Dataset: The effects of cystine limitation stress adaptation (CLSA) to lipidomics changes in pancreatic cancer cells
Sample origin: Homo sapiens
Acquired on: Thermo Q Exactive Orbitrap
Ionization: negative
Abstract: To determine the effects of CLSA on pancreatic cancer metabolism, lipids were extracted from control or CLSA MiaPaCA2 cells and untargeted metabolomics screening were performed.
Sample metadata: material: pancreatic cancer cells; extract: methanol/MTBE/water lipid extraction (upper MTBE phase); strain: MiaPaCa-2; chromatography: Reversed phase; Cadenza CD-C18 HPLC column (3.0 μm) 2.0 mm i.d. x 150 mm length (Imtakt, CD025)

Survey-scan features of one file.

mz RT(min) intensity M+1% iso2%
308.9981 16.92 1.3e5 - -
505.2294 16.92 5.5e4 - -
836.5516 16.97 5.3e5 60 -
241.0109 16.97 2.4e5 - -
357.1558 16.97 1.4e5 - -
387.0263 16.97 9.9e4 - -
219.1030 16.97 7.4e4 - -
319.1035 16.97 6.4e4 - -
183.1034 16.97 5.5e4 - -
381.3743 17.01 2.2e5 - -
276.0348 17.01 9.4e4 - -
361.1871 17.01 5.0e4 - -
804.4840 17.04 2.9e5 - -
163.0521 17.04 1.8e5 - -
714.4986 17.04 1.5e5 - -
233.1033 17.04 1.0e5 - -
503.2501 17.04 7.5e4 - -
301.0929 17.04 6.0e4 - -
261.1342 17.04 5.7e4 - -
782.5036 17.04 5.4e4 - -
375.2029 17.08 8.6e4 - -
255.1967 17.08 7.2e4 - -
670.4555 17.08 7.1e4 - -
358.9950 17.08 6.3e4 - -
190.0152 17.08 4.9e4 - -
764.5224 17.12 4.3e5 - -
274.1013 17.12 1.1e5 - -
375.1298 17.12 6.7e4 - -
257.9393 17.17 1.7e5 - -
394.9763 17.17 1.0e5 - -
892.5377 17.23 4.7e5 - -
926.5964 17.23 4.0e5 49 -
344.9797 17.23 1.9e5 - -
305.0232 17.23 1.5e5 - -
212.9996 17.23 1.4e5 - -
180.9900 17.23 1.3e5 - -
241.0722 17.23 1.2e5 - -
243.1603 17.23 1.1e5 - -
283.1914 17.23 1.0e5 - -
223.0203 17.23 8.9e4 - -
